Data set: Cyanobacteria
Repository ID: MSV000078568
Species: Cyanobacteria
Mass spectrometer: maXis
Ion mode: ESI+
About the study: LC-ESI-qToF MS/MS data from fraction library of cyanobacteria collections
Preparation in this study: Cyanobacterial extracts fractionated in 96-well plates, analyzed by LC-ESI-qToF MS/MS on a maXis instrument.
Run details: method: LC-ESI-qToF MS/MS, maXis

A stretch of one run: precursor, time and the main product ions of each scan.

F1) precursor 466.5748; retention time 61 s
464.240 : 92
463.782 : 78
463.272 : 88
430.916 : 240
420.833 : 111
396.056 : 86
393.213 : 96
362.930 : 246
350.996 : 82
317.120 : 86
288.915 : 106
283.195 : 78
277.232 : 84
226.951 : 1000
221.142 : 94
216.119 : 82
199.100 : 84
158.963 : 408

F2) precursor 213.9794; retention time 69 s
177.001 : 51
176.007 : 293
160.973 : 61
155.019 : 61
147.005 : 125
146.005 : 1000
137.998 : 106
137.001 : 762
136.943 : 63
129.990 : 48
117.001 : 100
116.006 : 208
109.001 : 50
107.997 : 58
106.998 : 545
99.991 : 55
97.994 : 292
89.978 : 54

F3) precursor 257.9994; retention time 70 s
198.954 : 45
197.975 : 69
197.954 : 49
196.956 : 170
180.943 : 65
179.961 : 126
179.948 : 74
178.945 : 1000
150.948 : 54
134.955 : 316

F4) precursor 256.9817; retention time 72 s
239.146 : 65
236.946 : 60
214.967 : 90
213.924 : 68
212.967 : 65
206.131 : 77
196.957 : 145
194.964 : 64
187.178 : 70
179.963 : 98
179.067 : 62
178.944 : 1000
162.971 : 66
152.947 : 65
142.975 : 70
136.950 : 69
134.955 : 580
132.957 : 68

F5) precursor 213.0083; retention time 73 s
186.971 : 68
176.007 : 111
167.940 : 68
154.982 : 59
147.009 : 141
146.005 : 1000
137.999 : 157
137.001 : 979
135.118 : 107
135.051 : 136
129.986 : 79
116.004 : 294
110.994 : 79
106.999 : 125
101.003 : 65
97.993 : 311
97.973 : 70
90.982 : 65

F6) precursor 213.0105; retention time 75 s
186.955 : 60
176.998 : 74
176.006 : 517
170.152 : 76
157.105 : 62
152.141 : 107
147.001 : 96
146.035 : 100
146.006 : 627
145.017 : 89
137.997 : 242
137.001 : 1000
116.005 : 448
111.007 : 77
108.991 : 62
106.999 : 342
97.994 : 429
90.983 : 67

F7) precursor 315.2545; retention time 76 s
313.206 : 315
295.103 : 79
247.947 : 81
246.082 : 101
240.988 : 1000
236.977 : 76
236.166 : 73
235.976 : 72
229.959 : 75
218.913 : 72
203.928 : 72
180.984 : 220
178.947 : 109
162.974 : 354
158.966 : 111
149.056 : 73
140.968 : 86
125.009 : 73

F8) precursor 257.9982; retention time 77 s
212.964 : 46
197.971 : 40
196.954 : 116
180.948 : 59
179.949 : 98
178.946 : 1000
162.972 : 73
152.949 : 59
148.934 : 43
134.956 : 290
101.939 : 41

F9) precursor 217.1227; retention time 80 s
199.946 : 78
178.946 : 67
177.004 : 116
176.007 : 153
159.009 : 72
147.998 : 75
146.006 : 794
140.995 : 274
138.999 : 175
137.997 : 201
137.001 : 1000
116.004 : 390
109.993 : 72
108.989 : 72
108.019 : 82
107.000 : 423
106.964 : 94
97.994 : 190

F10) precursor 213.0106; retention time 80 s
193.936 : 72
185.079 : 75
177.004 : 106
176.007 : 279
147.004 : 134
146.007 : 753
137.998 : 166
137.108 : 103
137.000 : 1000
118.919 : 75
117.001 : 72
116.005 : 289
107.997 : 85
107.000 : 465
106.938 : 85
98.993 : 83
97.994 : 401
77.987 : 66

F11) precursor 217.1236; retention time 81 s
215.128 : 72
179.005 : 97
178.945 : 117
177.942 : 85
177.024 : 104
176.006 : 190
149.002 : 88
147.004 : 122
146.006 : 770
138.997 : 128
137.998 : 144
137.057 : 94
137.000 : 1000
116.005 : 78
107.001 : 524
98.993 : 92
97.993 : 344
91.988 : 79

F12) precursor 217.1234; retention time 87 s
177.007 : 123
176.008 : 288
148.001 : 93
147.008 : 116
146.006 : 595
138.976 : 66
138.093 : 75
138.035 : 69
137.998 : 153
137.000 : 1000
136.973 : 78
125.011 : 69
116.999 : 129
116.004 : 123
107.994 : 90
106.998 : 291
99.987 : 75
97.993 : 354

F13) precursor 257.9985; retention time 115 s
256.263 : 53
210.949 : 45
198.959 : 78
196.953 : 154
180.945 : 94
179.954 : 84
178.946 : 1000
162.969 : 48
152.964 : 51
134.955 : 378

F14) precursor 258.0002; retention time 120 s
233.138 : 43
219.095 : 42
197.962 : 58
196.956 : 120
180.941 : 60
179.962 : 164
178.946 : 1000
177.059 : 41
162.972 : 65
152.950 : 63
136.955 : 47
135.956 : 46
134.956 : 314
102.029 : 45

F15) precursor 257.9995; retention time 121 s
256.259 : 76
241.149 : 47
212.970 : 42
196.957 : 122
186.963 : 46
181.021 : 44
180.937 : 58
179.965 : 91
179.947 : 104
178.945 : 1000
163.920 : 44
162.977 : 67
152.964 : 52
150.948 : 47
135.957 : 54
135.107 : 47
134.955 : 378
52.938 : 45

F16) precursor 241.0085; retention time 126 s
217.966 : 88
205.189 : 77
199.002 : 66
190.941 : 79
180.983 : 570
175.922 : 66
163.976 : 64
163.014 : 82
162.972 : 1000
161.941 : 63
161.031 : 77
151.148 : 63
149.017 : 79
118.962 : 64
108.941 : 74
106.005 : 63

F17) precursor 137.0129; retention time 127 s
124.014 : 65
123.992 : 77
119.010 : 57
117.007 : 143
116.930 : 92
116.004 : 1000
115.975 : 56
114.982 : 165
110.014 : 61
109.022 : 55
109.008 : 59
107.999 : 57
107.967 : 62
106.999 : 812
105.981 : 137
99.991 : 57
98.991 : 95
97.994 : 583

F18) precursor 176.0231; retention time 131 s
158.960 : 80
148.006 : 71
146.006 : 540
137.997 : 154
137.955 : 66
137.000 : 1000
125.006 : 78
117.001 : 197
116.004 : 565
110.997 : 69
107.996 : 67
106.999 : 739
101.003 : 326
100.075 : 107
98.991 : 173
97.994 : 960
97.871 : 62
90.985 : 72

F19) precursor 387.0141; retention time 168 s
385.294 : 182
385.228 : 162
384.982 : 1000
384.293 : 159
326.981 : 298
322.984 : 369
320.987 : 369
311.108 : 147
309.025 : 172
308.975 : 284
253.157 : 184
248.971 : 170
240.985 : 137
230.959 : 205
214.986 : 199
184.961 : 195
130.029 : 164
111.045 : 195

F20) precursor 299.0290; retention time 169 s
297.132 : 528
280.152 : 455
264.225 : 406
263.737 : 976
253.217 : 398
236.971 : 415
229.075 : 439
223.940 : 439
223.096 : 732
219.101 : 618
209.150 : 1000
187.069 : 431
168.100 : 406
162.969 : 626
151.102 : 415
147.114 : 496
120.083 : 463
100.968 : 390

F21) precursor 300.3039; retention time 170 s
298.183 : 483
264.238 : 395
263.729 : 1000
258.972 : 388
255.121 : 388
240.986 : 605
235.168 : 483
234.761 : 442
225.006 : 347
224.102 : 354
224.081 : 374
221.066 : 435
220.098 : 558
209.156 : 367
203.054 : 354
186.959 : 578
162.103 : 347
125.064 : 388

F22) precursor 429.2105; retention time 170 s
414.229 : 299
372.033 : 370
368.890 : 448
337.051 : 299
336.010 : 364
333.142 : 312
322.959 : 325
307.127 : 292
300.281 : 305
299.179 : 305
299.005 : 318
279.010 : 312
264.051 : 292
200.940 : 325
187.968 : 377
186.956 : 1000
158.049 : 292
146.001 : 299

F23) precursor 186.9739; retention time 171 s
185.115 : 406
184.960 : 1000
171.098 : 119
170.950 : 119
169.121 : 121
168.110 : 110
163.940 : 128
156.960 : 110
145.103 : 110
139.115 : 117
134.982 : 117
134.956 : 130
124.991 : 126
124.049 : 128
123.117 : 208
114.020 : 110
112.046 : 114
99.068 : 112

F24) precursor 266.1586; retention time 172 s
255.003 : 163
253.011 : 160
250.115 : 726
248.119 : 1000
230.064 : 219
223.097 : 169
221.097 : 200
212.151 : 157
207.061 : 185
185.122 : 188
184.965 : 182
172.111 : 259
153.058 : 342
144.077 : 231
138.075 : 160
137.103 : 166
136.037 : 283
130.062 : 246

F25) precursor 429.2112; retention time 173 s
370.936 : 135
328.050 : 140
322.966 : 156
305.021 : 161
299.103 : 132
299.013 : 153
251.990 : 132
239.088 : 377
229.069 : 135
217.107 : 345
213.070 : 423
208.139 : 132
200.955 : 140
188.960 : 143
186.957 : 1000
184.964 : 265
155.070 : 208
127.073 : 236

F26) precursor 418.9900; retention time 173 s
416.955 : 794
371.957 : 198
370.963 : 125
369.959 : 113
355.960 : 126
354.955 : 1000
353.956 : 220
352.955 : 896
336.966 : 81
276.047 : 110
275.043 : 276
249.916 : 85
241.104 : 99
235.142 : 81
184.957 : 175
170.004 : 120
169.003 : 336
151.006 : 99

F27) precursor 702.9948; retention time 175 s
700.934 : 286
533.930 : 51
404.939 : 108
373.966 : 165
372.964 : 1000
371.964 : 244
370.969 : 616
369.960 : 86
362.448 : 51
359.947 : 62
354.955 : 76
352.951 : 76
348.959 : 96
332.969 : 61
301.001 : 61
287.147 : 49
286.979 : 65
186.957 : 66

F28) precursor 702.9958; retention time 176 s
700.932 : 268
535.943 : 62
404.935 : 85
373.968 : 93
372.966 : 1000
371.969 : 109
370.967 : 784
359.951 : 40
354.955 : 48
352.956 : 50

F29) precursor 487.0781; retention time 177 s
485.034 : 1000
399.954 : 80
389.959 : 80
388.960 : 180
386.961 : 164
367.939 : 89
364.443 : 110
360.952 : 168
359.951 : 85
355.424 : 93
287.147 : 137
285.130 : 123
251.911 : 97
249.120 : 128
222.144 : 101
186.955 : 123
184.958 : 194
137.032 : 136

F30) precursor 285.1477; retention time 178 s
283.123 : 573
265.074 : 370
207.069 : 454
206.077 : 413
205.128 : 531
195.101 : 538
184.959 : 531
178.091 : 363
173.082 : 399
172.986 : 363
158.072 : 363
153.049 : 356
127.035 : 1000
122.981 : 350
119.867 : 413
113.038 : 356
111.041 : 406
108.055 : 552

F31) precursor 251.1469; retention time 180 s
249.110 : 50
211.968 : 54
186.958 : 80
185.962 : 68
184.960 : 1000

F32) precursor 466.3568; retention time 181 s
448.304 : 208
431.299 : 276
430.293 : 440
413.287 : 323
412.285 : 1000
338.250 : 107
337.247 : 239
319.244 : 118
251.123 : 128
237.142 : 119
236.163 : 107
227.185 : 91
223.150 : 93
209.128 : 158
199.148 : 124
197.132 : 92
186.957 : 110
183.117 : 105

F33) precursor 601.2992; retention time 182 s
556.946 : 237
520.232 : 247
517.214 : 237
500.892 : 258
425.225 : 252
416.456 : 283
413.962 : 268
411.161 : 394
385.146 : 1000
309.038 : 268
308.199 : 298
299.117 : 323
265.077 : 232
246.076 : 232
239.088 : 379
217.113 : 263
173.077 : 278
79.002 : 283

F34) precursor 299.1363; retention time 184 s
297.167 : 89
283.219 : 57
280.266 : 83
263.243 : 58
253.122 : 58
233.129 : 58
232.940 : 61
232.076 : 72
231.101 : 72
229.105 : 62
224.099 : 119
223.094 : 1000
218.142 : 60
211.061 : 109
190.130 : 56
184.956 : 126
101.951 : 62
92.053 : 56

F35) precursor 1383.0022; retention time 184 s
705.939 : 116
704.930 : 608
703.933 : 366
702.932 : 974
701.940 : 201
701.426 : 104
700.936 : 436
699.907 : 77
534.935 : 95
404.940 : 86
402.937 : 172
373.961 : 163
372.965 : 1000
371.967 : 92
370.966 : 577
354.953 : 243
352.957 : 190
299.006 : 84

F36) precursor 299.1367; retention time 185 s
297.271 : 434
271.118 : 346
258.092 : 471
256.043 : 397
236.983 : 684
224.108 : 426
223.131 : 353
223.094 : 838
214.918 : 368
200.856 : 368
184.960 : 691
178.053 : 404
167.064 : 1000
158.077 : 346
155.071 : 382
123.078 : 375
123.049 : 353
107.088 : 368

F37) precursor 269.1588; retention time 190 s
267.158 : 552
256.976 : 280
243.902 : 147
232.059 : 271
231.062 : 1000
229.983 : 147
226.992 : 169
217.107 : 158
201.059 : 820
192.054 : 280
191.042 : 144
186.953 : 188
180.176 : 161
170.053 : 332
158.057 : 180
157.077 : 161
155.059 : 263
133.035 : 150

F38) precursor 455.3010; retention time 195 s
408.197 : 190
382.979 : 197
380.974 : 855
379.980 : 257
378.976 : 774
364.874 : 193
349.197 : 245
334.064 : 197
332.966 : 587
330.974 : 1000
307.033 : 223
279.146 : 193
268.175 : 208
258.972 : 201
184.959 : 257
162.141 : 201
115.855 : 227
106.997 : 283

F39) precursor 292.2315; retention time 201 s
277.217 : 313
273.216 : 253
256.075 : 235
251.062 : 239
242.195 : 216
223.142 : 272
209.119 : 1000
194.194 : 230
186.074 : 299
184.884 : 230
178.066 : 216
165.061 : 272
161.094 : 341
160.134 : 447
158.122 : 216
153.023 : 216
149.128 : 221
144.088 : 226

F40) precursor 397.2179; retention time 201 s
395.312 : 43
395.167 : 1000
296.208 : 45
291.123 : 45
289.143 : 42
175.118 : 46

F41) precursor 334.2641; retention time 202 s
317.208 : 515
305.155 : 743
295.270 : 505
256.161 : 842
255.159 : 1000
252.284 : 564
252.062 : 465
220.169 : 544
214.052 : 564
199.142 : 465
196.955 : 485
179.963 : 762
178.947 : 732
136.024 : 614
135.107 : 475
134.954 : 663
131.084 : 495
108.055 : 821

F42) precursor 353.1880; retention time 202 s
324.695 : 767
321.098 : 863
302.092 : 698
297.940 : 698
296.068 : 698
279.083 : 754
277.139 : 713
277.053 : 754
275.153 : 698
253.008 : 726
195.104 : 1000
193.083 : 685
186.960 : 698
185.060 : 754
177.085 : 836
151.104 : 685
139.054 : 945
105.067 : 822

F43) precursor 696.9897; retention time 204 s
526.611 : 113
467.967 : 158
465.948 : 113
365.949 : 150
364.944 : 1000
362.949 : 883
297.703 : 121
286.995 : 135
283.995 : 142
257.959 : 154
255.959 : 144
255.207 : 113
251.008 : 131
227.960 : 144
186.959 : 125
184.960 : 345
166.052 : 121
160.042 : 123

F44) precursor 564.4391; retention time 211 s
562.291 : 510
547.377 : 630
546.380 : 560
531.400 : 510
486.354 : 500
474.103 : 520
407.237 : 700
367.434 : 510
339.163 : 510
338.031 : 520
325.205 : 1000
323.177 : 770
319.147 : 510
316.263 : 500
226.957 : 810
198.943 : 580
178.054 : 520
113.019 : 600

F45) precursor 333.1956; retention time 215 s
331.220 : 313
331.190 : 309
331.141 : 276
313.212 : 230
299.165 : 317
290.943 : 239
257.975 : 1000
256.958 : 477
208.084 : 230
197.977 : 284
191.937 : 267
191.141 : 230
189.127 : 243
179.966 : 267
178.946 : 490
176.995 : 230
172.141 : 263
139.069 : 230

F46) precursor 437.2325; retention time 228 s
435.236 : 1000
435.197 : 402
434.272 : 349
434.221 : 420
421.323 : 325
393.092 : 343
384.254 : 402
377.158 : 426
375.229 : 402
361.235 : 550
344.238 : 876
344.153 : 313
303.163 : 355
287.190 : 325
250.170 : 432
220.145 : 343
157.062 : 302
101.056 : 313

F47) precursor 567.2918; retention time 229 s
565.203 : 772
565.136 : 1000
545.493 : 646
495.188 : 987
442.154 : 658
438.150 : 709
437.138 : 810
421.219 : 696
397.053 : 646
308.221 : 886
300.118 : 671
291.213 : 810
283.043 : 633
239.134 : 633
211.098 : 709
208.116 : 721
130.045 : 798
109.047 : 633

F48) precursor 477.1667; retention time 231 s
475.122 : 307
474.202 : 87
457.110 : 87
367.173 : 85
350.191 : 90
301.998 : 90
300.999 : 1000
300.003 : 119
299.001 : 765
256.971 : 143
254.978 : 130
246.147 : 121
225.998 : 94
202.161 : 92
186.957 : 321
184.957 : 374
135.123 : 85
121.031 : 89

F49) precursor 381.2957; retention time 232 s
379.234 : 516
379.191 : 494
348.289 : 1000
337.196 : 548
331.654 : 527
331.114 : 559
330.983 : 1000
307.144 : 581
293.106 : 570
279.110 : 559
229.235 : 505
219.069 : 581
209.116 : 484
195.102 : 537
193.061 : 709
171.061 : 860
127.003 : 505
112.119 : 591

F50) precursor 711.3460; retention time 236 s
709.298 : 948
584.242 : 551
539.252 : 807
513.206 : 1000
463.794 : 564
441.126 : 666
423.196 : 589
380.200 : 551
355.192 : 616
340.226 : 602
333.174 : 680
318.239 : 936
305.254 : 564
305.209 : 628
292.225 : 602
261.113 : 589
227.098 : 705
59.961 : 525

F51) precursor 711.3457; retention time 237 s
638.315 : 589
632.165 : 611
604.532 : 456
584.116 : 522
555.486 : 489
513.184 : 467
485.147 : 489
416.244 : 489
411.015 : 444
408.976 : 478
403.240 : 444
393.141 : 467
367.145 : 1000
362.248 : 511
291.198 : 533
270.120 : 456
230.064 : 522
229.087 : 511

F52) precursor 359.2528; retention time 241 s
357.199 : 866
337.701 : 671
328.165 : 597
316.107 : 549
310.166 : 610
283.114 : 634
281.181 : 561
243.091 : 671
236.111 : 561
231.131 : 756
211.130 : 549
207.098 : 537
193.045 : 585
180.079 : 549
171.122 : 597
147.080 : 622
133.063 : 1000
117.068 : 658

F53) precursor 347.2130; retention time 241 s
345.262 : 540
345.237 : 1000
345.164 : 759
344.198 : 610
332.214 : 655
329.887 : 506
289.120 : 552
287.140 : 644
275.078 : 529
256.981 : 494
249.140 : 621
235.087 : 632
233.862 : 540
224.134 : 702
184.957 : 529
178.072 : 552
160.075 : 586
146.111 : 540

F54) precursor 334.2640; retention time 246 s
332.203 : 689
317.227 : 364
316.222 : 1000
314.193 : 355
262.179 : 403
257.978 : 947
254.138 : 338
248.196 : 355
247.190 : 960
246.179 : 338
223.072 : 307
197.978 : 548
189.069 : 447
179.962 : 513
178.122 : 373
164.105 : 491
161.096 : 425
147.116 : 307

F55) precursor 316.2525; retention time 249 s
301.215 : 155
296.257 : 391
240.986 : 1000
237.136 : 176
236.129 : 312
235.130 : 464
233.149 : 189
201.125 : 297
185.092 : 150
172.063 : 160
162.973 : 921
157.110 : 155
134.820 : 165
134.012 : 173
131.102 : 150
107.046 : 163
102.998 : 165
101.003 : 323

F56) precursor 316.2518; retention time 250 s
314.207 : 120
265.142 : 73
240.987 : 490
237.922 : 72
237.166 : 120
237.144 : 104
236.131 : 211
235.127 : 99
233.154 : 84
225.077 : 79
215.145 : 78
209.110 : 70
180.985 : 178
162.973 : 1000
152.999 : 72
137.925 : 79
137.059 : 73
101.004 : 80

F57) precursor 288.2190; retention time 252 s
286.312 : 1000
286.274 : 362
273.208 : 601
269.225 : 790
269.146 : 413
251.242 : 399
250.126 : 370
239.040 : 428
220.926 : 682
219.897 : 370
210.107 : 442
209.047 : 420
191.028 : 370
175.120 : 377
173.130 : 594
173.067 : 442
161.130 : 355
135.114 : 522

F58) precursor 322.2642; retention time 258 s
320.255 : 1000
311.713 : 71
291.177 : 72
282.118 : 92
269.146 : 95
250.145 : 71
243.026 : 100
236.116 : 87
211.023 : 77
195.140 : 69
180.984 : 92
180.072 : 72
178.016 : 80
171.109 : 71
164.999 : 97
163.979 : 78
157.067 : 123
146.075 : 84

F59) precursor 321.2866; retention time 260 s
319.241 : 541
283.213 : 426
277.148 : 358
244.048 : 351
242.979 : 338
240.991 : 737
225.113 : 412
202.136 : 433
192.117 : 412
191.111 : 385
180.983 : 824
180.102 : 358
176.104 : 351
165.118 : 615
162.971 : 1000
149.017 : 433
148.081 : 331
107.049 : 419

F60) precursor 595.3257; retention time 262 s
321.266 : 533
320.253 : 1000
318.248 : 522
316.223 : 772
305.226 : 815
299.002 : 544
289.140 : 630
288.227 : 587
288.197 : 620
287.147 : 544
282.017 : 544
233.914 : 674
232.959 : 576
226.963 : 522
205.195 : 565
199.066 : 522
165.087 : 511
119.090 : 500

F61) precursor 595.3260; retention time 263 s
450.205 : 797
448.952 : 1000
412.165 : 881
365.186 : 916
354.210 : 814
333.168 : 780
320.253 : 830
304.222 : 763
294.133 : 916
287.248 : 864
287.174 : 814
281.265 : 933
249.110 : 763
235.075 : 729
136.973 : 763
129.048 : 814
109.101 : 898
97.065 : 864

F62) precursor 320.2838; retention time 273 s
318.240 : 1000
302.227 : 77
301.261 : 74
299.984 : 78
277.251 : 112
263.107 : 79
240.986 : 838
239.099 : 87
231.146 : 79
207.081 : 104
206.116 : 94
199.072 : 77
183.992 : 114
180.981 : 296
165.114 : 77
162.973 : 557
156.091 : 78
149.097 : 74

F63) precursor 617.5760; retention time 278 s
322.261 : 65
321.261 : 198
320.255 : 1000
319.245 : 44
318.238 : 225
317.222 : 63
316.225 : 83

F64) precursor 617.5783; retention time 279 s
321.258 : 201
320.256 : 1000
318.240 : 164

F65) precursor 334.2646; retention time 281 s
332.216 : 369
318.237 : 318
316.223 : 635
293.095 : 339
276.189 : 489
262.173 : 507
258.277 : 416
250.179 : 279
249.160 : 275
248.160 : 631
210.078 : 266
206.114 : 1000
194.115 : 691
192.096 : 691
179.958 : 305
179.128 : 283
137.092 : 326
136.076 : 434

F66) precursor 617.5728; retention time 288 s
597.433 : 44
560.507 : 48
539.222 : 46
385.738 : 50
336.247 : 65
334.152 : 46
322.287 : 67
321.255 : 81
320.252 : 731
320.193 : 42
319.243 : 426
318.239 : 1000
305.208 : 44
305.160 : 88
303.195 : 41
252.900 : 46
224.138 : 52
133.980 : 41

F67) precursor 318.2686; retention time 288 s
316.150 : 371
299.178 : 403
290.190 : 427
259.091 : 379
250.114 : 476
240.985 : 629
238.189 : 403
238.106 : 395
237.234 : 419
199.980 : 419
180.997 : 484
163.070 : 427
162.972 : 1000
155.002 : 387
154.057 : 371
128.109 : 411
113.988 : 395
97.103 : 387

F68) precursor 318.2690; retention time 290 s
299.192 : 489
273.072 : 437
269.273 : 437
261.225 : 448
247.079 : 573
240.986 : 1000
214.982 : 636
208.987 : 458
203.104 : 489
192.887 : 437
180.981 : 469
162.974 : 771
153.127 : 458
150.987 : 469
147.114 : 552
132.920 : 427
124.087 : 427
78.923 : 458

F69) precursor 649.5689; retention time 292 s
337.253 : 253
336.249 : 1000
334.233 : 75
320.239 : 46
318.244 : 83
262.178 : 41
249.162 : 94
248.161 : 318
236.159 : 79
222.145 : 41
178.119 : 45

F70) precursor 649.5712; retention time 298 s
367.978 : 142
337.250 : 329
336.249 : 1000
336.179 : 154
335.222 : 104
335.178 : 408
334.234 : 137
318.238 : 300
286.980 : 117
265.128 : 119
259.167 : 104
257.964 : 119
248.163 : 208
235.147 : 146
234.144 : 340
222.832 : 119
189.171 : 112
179.133 : 160

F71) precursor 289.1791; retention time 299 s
287.242 : 277
287.194 : 1000
287.119 : 229
280.158 : 251
248.197 : 238
247.026 : 268
241.112 : 229
235.105 : 234
233.065 : 268
230.957 : 225
229.199 : 242
229.081 : 424
211.060 : 346
189.099 : 238
185.141 : 372
180.957 : 260
159.019 : 229
140.112 : 234

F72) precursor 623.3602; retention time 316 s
474.718 : 143
358.225 : 146
351.193 : 152
325.207 : 192
319.247 : 269
318.236 : 808
305.167 : 143
296.256 : 186
280.260 : 1000
279.246 : 155
264.232 : 149
245.218 : 149
230.134 : 146
206.111 : 206
170.120 : 155
142.157 : 192
140.143 : 146
137.054 : 169

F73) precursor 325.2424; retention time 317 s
285.281 : 218
279.170 : 230
278.180 : 205
277.182 : 636
261.052 : 201
253.165 : 1000
249.183 : 209
247.157 : 268
246.154 : 197
238.099 : 192
228.092 : 192
215.104 : 197
208.067 : 218
201.167 : 218
199.151 : 209
184.095 : 230
149.088 : 406
131.089 : 239

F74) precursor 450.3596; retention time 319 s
337.255 : 234
336.249 : 1000
319.241 : 51
318.240 : 85
264.196 : 47
250.181 : 40
227.075 : 41
220.131 : 161
206.115 : 48
165.111 : 81
164.105 : 47
137.057 : 65
